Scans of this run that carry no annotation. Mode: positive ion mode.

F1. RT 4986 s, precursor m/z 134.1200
128.959:5.69;
120.024:33.35;
116.107:100.00;
115.121:5.30;
106.008:11.59;
98.067:5.88;
83.087:6.10;
78.942:5.52;
72.081:32.06

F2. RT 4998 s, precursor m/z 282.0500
278.127:5.65;
272.155:6.59;
266.019:7.98;
261.180:6.71;
254.923:32.91;
254.868:7.84;
254.016:9.85;
238.017:24.51;
236.913:100.00;
236.010:11.65;
236.001:16.00;
221.974:6.17;
220.244:5.63;
169.873:7.54;
144.884:6.99;
131.016:6.88;
124.877:6.73;
120.023:30.05;
119.975:7.43;
115.866:6.11

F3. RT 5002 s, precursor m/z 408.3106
405.224:3.60;
390.911:100.00;
389.806:44.31;
387.420:3.94;
383.219:3.80;
363.252:16.24;
362.889:4.90;
356.978:3.70;
336.251:3.79;
329.303:3.49;
321.934:3.55;
318.792:12.92;
296.120:4.37;
296.077:4.62;
251.047:9.66;
249.729:4.10;
221.180:4.11;
183.120:4.18;
120.024:13.12;
108.002:4.08;
101.065:3.26

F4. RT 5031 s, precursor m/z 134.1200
120.024:17.70;
119.996:8.20;
117.995:10.64;
116.107:100.00;
111.840:6.91;
106.008:18.88;
89.007:7.45;
87.932:5.73;
72.081:35.01;
67.017:6.99

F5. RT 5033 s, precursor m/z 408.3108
390.911:100.00;
389.805:45.87;
363.253:24.96;
336.250:5.49;
329.330:5.85;
318.792:8.52;
314.973:5.75;
312.379:5.55;
311.132:5.88;
289.836:6.17;
264.003:5.17;
251.047:9.97;
211.077:5.43;
204.989:5.08;
171.911:5.76;
169.207:5.71;
168.124:6.25;
135.171:4.98;
133.841:5.66;
120.024:14.53

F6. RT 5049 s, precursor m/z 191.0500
175.964:17.71;
175.049:43.75;
164.000:2.17;
163.038:6.21;
162.993:12.34;
162.956:7.95;
147.969:2.42;
147.043:2.14;
146.998:12.87;
145.990:56.20;
145.027:10.03;
144.982:92.87;
130.967:2.31;
129.959:100.00;
126.971:4.51;
120.024:4.52;
119.011:5.74;
119.003:19.25;
116.996:6.47;
116.987:43.90;
100.992:2.48;
98.977:7.26

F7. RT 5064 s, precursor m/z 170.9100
161.985:28.44;
161.921:32.48;
152.903:67.69;
139.818:27.22;
136.006:47.93;
132.139:28.30;
129.978:31.03;
129.010:28.65;
120.024:100.00;
110.886:29.34;
96.862:28.84

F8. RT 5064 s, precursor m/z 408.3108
395.023:4.39;
390.911:100.00;
389.805:40.36;
363.253:25.88;
361.858:6.46;
321.812:4.19;
318.792:26.10;
284.843:3.63;
251.045:4.57;
217.967:3.81;
177.123:3.62;
168.129:3.48;
164.803:3.52;
153.061:4.07;
120.024:17.47;
119.995:7.01;
116.944:3.42

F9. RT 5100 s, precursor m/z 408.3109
395.126:3.76;
390.911:100.00;
389.805:33.54;
363.253:8.21;
345.894:4.72;
318.792:15.66;
299.759:4.38;
299.181:3.46;
293.966:4.46;
274.924:4.01;
201.220:3.62;
191.813:3.83;
188.932:4.47;
167.868:4.49;
151.113:4.32;
150.817:4.09;
136.845:3.88;
136.136:4.13;
128.163:4.29;
123.870:4.33;
120.024:13.10;
100.911:4.02

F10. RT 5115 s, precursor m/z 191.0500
175.964:18.37;
175.049:45.21;
164.000:2.59;
163.038:6.67;
162.993:11.35;
162.956:8.53;
147.969:2.69;
147.043:2.41;
146.998:15.20;
145.990:43.31;
145.027:10.88;
144.982:85.50;
130.967:2.42;
129.959:100.00;
128.998:4.17;
128.987:2.38;
126.983:2.75;
126.971:4.23;
120.023:3.22;
119.011:6.46;
119.003:19.23;
116.987:45.46;
100.992:3.42;
98.976:8.58;
90.980:2.13

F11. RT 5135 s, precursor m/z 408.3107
390.911:100.00;
389.920:4.51;
389.805:21.37;
378.286:3.34;
378.277:3.32;
363.861:5.20;
363.254:11.87;
359.183:3.87;
347.295:3.65;
344.291:4.19;
318.792:21.98;
251.048:4.66;
241.774:3.93;
224.091:2.94;
217.945:3.45;
209.872:3.31;
208.003:4.46;
182.977:4.10;
168.899:3.63;
142.918:2.90;
141.978:3.32;
135.963:3.32;
120.024:17.15

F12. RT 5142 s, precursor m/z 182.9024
164.939:4.03;
161.207:3.59;
146.964:3.15;
140.940:4.25;
140.068:3.26;
138.972:9.22;
137.964:17.49;
131.021:3.18;
122.870:3.28;
121.021:2.90;
120.024:19.29;
108.882:2.82;
105.033:100.00;
96.026:3.16;
78.043:3.37;
64.957:3.55

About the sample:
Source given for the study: environmental samples
Mass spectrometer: LTQ Orbitrap Velos Pro
Run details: material: stream water; microcosm type: abiotic; time: day 7; health: hydraulic fracturing impacted; treatment: DBNPA biocide; setting: Alex Branch stream
Dataset: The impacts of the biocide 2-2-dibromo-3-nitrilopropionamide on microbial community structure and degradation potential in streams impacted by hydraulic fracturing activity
